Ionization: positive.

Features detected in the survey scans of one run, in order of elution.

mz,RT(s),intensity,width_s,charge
339.349,947,3.8e1,4,-
644.619,947,3.2e1,11,-
146.979,947,3.0e1,2,-
633.604,947,2.9e1,5,-
598.636,947,2.4e1,9,-
587.545,947,2.2e1,6,-
399.300,947,1.8e1,5,-
138.976,947,1.7e1,4,-
623.628,947,3.8e1,8,-
569.584,947,3.4e1,5,-
672.641,947,3.0e1,12,-
715.209,947,2.2e1,6,-
927.227,947,1.5e1,2,-
244.886,947,1.5e1,7,-
730.726,947,1.4e1,5,-
575.537,948,3.1e1,6,-
556.582,948,2.5e1,4,-
645.609,948,2.5e1,5,-
732.715,948,2.1e1,3,-
557.482,948,1.9e1,6,-
490.438,948,1.4e1,5,-
664.670,948,4.6e1,7,-
589.547,948,3.7e1,9,-
496.493,948,3.6e1,12,-
507.284,948,3.4e1,3,-
642.585,948,3.1e1,3,-
498.498,948,2.7e1,7,-
693.707,948,1.8e1,10,-
526.531,949,5.5e1,24,1
630.595,949,5.3e1,14,-
617.572,949,2.9e1,5,-
354.196,949,2.8e1,5,-
561.523,949,2.5e1,11,-
286.906,949,2.1e1,6,-
521.489,949,1.9e1,6,-
399.320,949,1.8e1,6,-
712.659,949,1.7e1,5,-
610.621,949,4.9e1,9,1
565.555,949,4.7e1,19,-
591.563,949,4.5e1,21,-
688.678,949,3.0e1,9,-
663.665,949,1.9e1,5,-
652.673,950,3.5e1,14,-
678.698,950,3.5e1,5,-
339.343,950,3.3e1,3,-
101.507,950,2.4e1,13,-
649.648,950,2.4e1,10,-
702.680,950,2.2e1,8,-
492.459,950,2.0e1,3,-
694.716,950,1.9e1,3,-
646.626,950,4.9e1,4,-
698.671,950,2.0e1,3,-
571.607,950,1.2e1,7,-
575.414,950,1.1e1,5,-
371.281,950,1.0e1,5,-
662.655,951,4.6e1,24,-
605.577,951,3.8e1,9,-
541.547,951,2.7e1,5,-
549.524,951,2.4e1,2,-
714.661,951,2.1e1,4,-
165.993,951,2.0e1,9,-
244.896,951,1.1e1,6,-
522.510,951,5.6e1,5,-
577.555,951,5.0e1,6,-
644.615,951,3.8e1,3,-
339.346,951,3.6e1,10,-
628.573,951,3.1e1,4,-
613.547,951,2.4e1,3,-
182.195,951,2.2e1,7,-
136.021,951,1.8e1,9,-
742.715,951,1.0e1,4,-
638.655,952,5.5e1,10,-
579.565,952,3.8e1,3,-
704.699,952,2.8e1,4,-
468.392,952,1.3e1,5,-
508.482,952,3.6e1,6,-
572.537,952,2.6e1,6,-
587.535,952,2.5e1,4,-
597.630,952,2.2e1,5,-
105.958,952,9.9e0,6,-
574.542,953,4.7e1,6,-
535.508,953,2.4e1,3,-
927.242,953,2.3e1,2,-
110.022,953,1.5e1,12,-
676.678,953,4.3e1,7,-
663.652,953,2.9e1,6,-
643.593,953,2.5e1,7,-
573.503,953,2.4e1,6,-
625.638,953,2.1e1,3,-
138.977,953,2.0e1,3,-
688.663,954,3.0e1,4,-
670.637,954,2.6e1,6,-
675.640,954,2.3e1,5,-
621.619,954,3.6e1,3,-
577.542,954,3.6e1,9,-
549.512,954,3.1e1,7,-
603.570,954,3.1e1,4,-
647.622,954,2.8e1,3,-
601.557,954,2.6e1,4,-
656.614,954,2.5e1,5,-
468.465,954,1.4e1,5,-
485.488,954,1.0e1,4,-
140.957,954,8.6e0,5,-
567.568,955,4.7e1,19,-
182.191,955,3.3e1,5,-
597.612,955,2.9e1,9,-
617.565,955,2.6e1,5,-
684.638,955,2.4e1,2,-
544.489,955,2.3e1,4,-
101.011,955,1.8e1,6,-
100.963,955,1.4e1,3,-
512.515,955,4.7e1,9,-
601.543,955,3.4e1,5,-
546.493,955,3.3e1,4,-
145.958,955,3.0e1,2,-
575.531,955,2.5e1,7,-
571.494,955,2.3e1,3,-
142.988,955,2.0e1,6,-
599.516,955,1.8e1,5,-
114.017,955,1.4e1,7,-
481.442,955,1.2e1,3,-
284.914,956,2.5e1,4,-
687.661,956,2.4e1,12,-
532.478,956,2.1e1,3,-
399.308,956,2.0e1,7,-
719.706,956,1.5e1,11,-
602.567,956,5.6e1,6,-
579.570,956,5.0e1,11,-
496.484,956,3.8e1,8,-
401.280,956,2.9e1,5,-
514.539,956,1.7e1,4,-
730.729,956,1.3e1,4,-
302.897,956,1.2e1,4,-
616.578,957,5.3e1,5,-
113.018,957,3.5e1,5,-
525.515,957,3.2e1,5,-
558.509,957,2.9e1,4,-
523.496,957,2.4e1,4,-
659.618,957,2.3e1,6,-
273.168,957,1.1e1,4,-
170.097,957,1.0e1,5,-
335.288,957,1.0e1,3,-
243.886,957,5.5e1,11,-
631.592,957,2.4e1,7,-
718.716,957,2.1e1,8,-
115.968,957,2.1e1,4,-
653.654,957,1.7e1,4,-
217.110,957,1.6e1,9,-
470.472,957,1.2e1,4,-
504.460,958,1.8e1,4,-
596.612,958,5.1e1,2,-
658.632,958,4.9e1,13,-
728.682,958,2.1e1,7,-
484.494,958,2.0e1,3,-
726.686,958,1.4e1,3,-
664.658,959,5.3e1,7,-
534.500,959,4.2e1,4,-
586.538,959,3.4e1,4,-
635.636,959,3.3e1,11,-
506.465,959,2.5e1,4,-
509.495,959,2.1e1,4,-
492.449,959,1.8e1,7,-
523.345,959,1.8e1,5,-
424.363,959,1.5e1,3,-
475.384,959,1.3e1,4,-
244.882,959,1.2e1,5,-
658.621,959,4.3e1,10,-
614.548,959,4.1e1,5,-
556.581,959,2.9e1,6,-
500.520,959,1.7e1,7,-
605.582,960,4.3e1,12,-
642.601,960,3.4e1,6,-
618.420,960,1.4e1,4,-
105.956,960,1.4e1,7,-
607.610,960,4.2e1,4,-
551.539,960,4.0e1,17,-
647.628,960,3.2e1,4,-
704.724,960,2.6e1,6,-
518.467,960,2.2e1,6,-
560.519,961,3.9e1,11,-
526.534,961,3.7e1,5,-
498.513,961,3.3e1,6,-
102.128,961,1.9e1,16,-
286.905,961,1.2e1,5,-
534.507,961,4.9e1,9,-
510.494,961,4.0e1,6,-
539.540,961,3.4e1,5,-
385.295,961,2.5e1,4,-
101.011,961,2.1e1,7,-
513.535,961,1.8e1,7,-
544.471,961,1.7e1,5,-
142.989,961,1.7e1,3,-
101.506,961,1.5e1,4,-
716.199,961,1.2e1,3,-
574.526,962,4.6e1,14,-
603.562,962,3.6e1,8,-
508.491,962,3.3e1,4,-
587.541,962,2.8e1,5,-
698.666,962,1.9e1,5,-
687.675,962,1.6e1,4,-
182.194,962,3.7e1,10,-
384.352,962,2.5e1,4,-
665.687,962,2.4e1,5,-
672.632,963,4.3e1,9,-
595.589,963,4.1e1,6,-
186.979,963,3.3e1,10,-
532.488,963,3.2e1,4,-
637.645,963,3.0e1,6,-
138.977,963,1.8e1,5,-
732.734,963,1.6e1,4,-
486.508,963,1.2e1,6,-
673.658,964,2.3e1,4,-
528.434,964,1.6e1,7,-
747.563,964,1.5e1,7,-
489.342,964,1.4e1,4,-
171.153,964,1.3e1,4,-
699.638,964,1.3e1,6,-
588.545,964,3.7e1,3,-
555.564,964,3.4e1,5,-
625.647,964,2.5e1,6,-
643.591,964,2.1e1,4,-
101.508,964,1.6e1,12,-
509.483,964,1.5e1,5,-
548.524,965,5.3e1,6,-
677.666,965,2.9e1,3,-
696.653,965,2.1e1,9,-
545.485,965,1.7e1,5,-
149.026,965,1.2e1,5,-
124.087,965,1.0e1,6,-
581.581,965,5.5e1,19,-
602.568,965,4.3e1,5,-
522.506,965,4.3e1,13,-
614.562,965,4.1e1,20,-
688.673,965,3.8e1,11,-
612.625,965,3.0e1,4,-
665.670,965,2.9e1,4,-
649.649,965,2.9e1,5,-
521.475,965,2.3e1,4,-
598.621,965,2.3e1,6,-
720.731,965,2.0e1,6,-
928.236,965,1.5e1,5,-
589.551,966,4.2e1,3,-
223.993,966,3.2e1,3,-
440.358,966,1.5e1,7,-
115.964,966,1.4e1,6,-
644.612,966,4.7e1,15,-
600.548,966,4.0e1,7,-
182.968,966,4.0e1,6,-
506.472,966,2.3e1,6,-
500.523,966,1.9e1,8,-
480.453,966,1.8e1,3,-
683.636,966,1.1e1,6,-
510.499,967,4.3e1,27,-
595.599,967,4.2e1,7,-
672.651,967,3.5e1,7,-
676.664,967,3.5e1,4,-
597.628,967,2.4e1,5,-
245.879,967,2.3e1,4,-
712.671,967,2.1e1,4,-
679.689,967,1.8e1,3,-
217.106,967,1.8e1,4,-
459.326,967,1.4e1,4,-
674.655,967,4.2e1,11,-
526.537,967,3.9e1,7,-
498.499,967,3.4e1,10,-
684.634,967,2.8e1,3,-
626.552,967,2.2e1,3,-
732.592,967,1.0e1,5,-
112.083,967,9.1e0,4,-
508.479,968,4.5e1,5,-
586.531,968,3.3e1,7,-
102.132,968,2.2e1,6,-
621.613,968,5.1e1,11,-
551.527,968,3.6e1,4,-
186.983,968,2.6e1,14,-
705.692,968,2.2e1,4,-
528.542,968,1.9e1,9,-
507.460,968,1.5e1,6,-
138.975,968,1.3e1,3,-
630.592,969,5.4e1,15,-
567.558,969,5.0e1,6,-
662.657,969,4.6e1,10,-
607.597,969,3.9e1,10,-
142.994,969,1.8e1,7,-
171.149,969,1.2e1,5,-
676.674,969,4.0e1,5,-
589.544,969,3.9e1,7,-
140.996,969,3.9e1,9,-
559.490,969,2.3e1,5,-
607.586,970,4.5e1,5,-
593.581,970,4.2e1,10,-
563.536,970,3.1e1,8,-
521.478,970,2.5e1,5,-
165.993,970,1.1e1,6,-
650.661,970,5.1e1,5,-
577.552,970,3.6e1,6,-
357.265,970,3.3e1,13,-
339.345,970,2.4e1,4,-
613.558,970,2.1e1,4,-
429.320,970,2.0e1,6,-
705.717,970,1.7e1,4,-
495.329,970,1.4e1,5,-
146.982,971,4.1e1,13,-
635.628,971,3.7e1,10,-
572.492,971,3.3e1,4,-
250.177,971,1.8e1,4,-
588.547,971,5.7e1,8,-
624.642,971,5.2e1,11,-
534.502,971,4.5e1,9,-
619.597,971,3.9e1,10,-
642.598,971,3.6e1,6,1
140.992,971,2.9e1,6,-
494.461,971,2.3e1,4,-
511.505,971,2.1e1,9,-
598.635,971,1.8e1,6,-
526.526,972,4.6e1,10,-
406.328,972,4.1e1,8,-
523.495,972,3.1e1,3,-
575.529,972,2.9e1,7,-
714.673,972,2.7e1,5,-
385.302,972,2.6e1,4,-
928.223,972,2.0e1,5,-
453.781,972,1.8e1,5,-
593.575,972,5.3e1,3,-
662.660,972,5.1e1,4,-
617.569,972,3.2e1,3,-
561.512,972,3.0e1,21,-
520.475,972,2.7e1,10,-
670.624,972,2.7e1,7,1
555.559,972,2.5e1,7,-
600.425,972,1.1e1,4,-
616.586,973,4.6e1,4,-
539.525,973,3.2e1,4,-
701.654,973,2.0e1,5,-
284.909,973,1.9e1,5,-
557.576,973,1.7e1,4,-
539.541,973,3.9e1,10,-
678.694,973,3.8e1,4,-
586.517,973,3.3e1,8,-
569.583,973,2.9e1,6,-
528.552,974,1.8e1,9,-
696.628,974,1.8e1,5,-
658.623,974,5.0e1,7,-
534.493,974,3.7e1,4,-
655.611,974,1.4e1,5,-
101.010,974,1.1e1,5,-
661.642,975,3.1e1,11,-
313.240,975,2.8e1,4,-
497.479,975,1.7e1,5,-
480.439,975,1.7e1,6,-
149.931,975,8.1e0,4,-
646.633,975,4.7e1,4,-
574.532,975,4.3e1,8,-
505.425,975,2.0e1,4,-
600.546,976,4.3e1,8,-
649.641,976,3.1e1,2,-
506.475,976,2.3e1,6,-
706.720,976,2.3e1,5,-
145.958,976,1.9e1,5,-
537.520,976,3.6e1,6,-
688.674,976,3.5e1,4,1
140.998,976,2.8e1,10,-
508.478,976,2.4e1,6,-
341.271,976,2.3e1,5,-
708.513,976,1.6e1,5,-
531.383,976,1.3e1,4,-
100.959,976,1.0e1,4,-
570.583,977,3.0e1,5,-
686.648,977,2.9e1,5,-
663.660,977,2.8e1,6,-
597.611,977,2.8e1,8,-
633.626,977,2.3e1,4,-
726.682,977,2.0e1,5,-
514.528,977,1.9e1,5,-
384.342,977,1.5e1,6,-
577.548,977,4.8e1,5,-
624.633,977,4.5e1,6,-
621.616,977,3.9e1,6,-
533.480,977,2.5e1,5,-
385.290,977,2.4e1,4,-
652.664,978,4.7e1,19,-
581.579,978,4.6e1,11,-
546.506,978,3.0e1,4,-
223.987,978,2.3e1,8,-
613.549,978,2.3e1,8,-
616.579,978,5.1e1,10,-
692.694,978,3.1e1,7,-
679.675,978,2.2e1,4,-
673.641,978,2.0e1,5,-
687.657,978,1.8e1,4,-
542.449,978,1.6e1,4,-
501.384,978,1.3e1,3,-
548.518,979,5.3e1,13,-
676.667,979,4.9e1,6,-
545.472,979,2.3e1,9,-
641.664,979,1.1e1,3,-
524.511,979,5.0e1,5,-
591.560,979,4.2e1,10,-
565.545,979,4.1e1,6,-
603.572,979,3.8e1,6,-
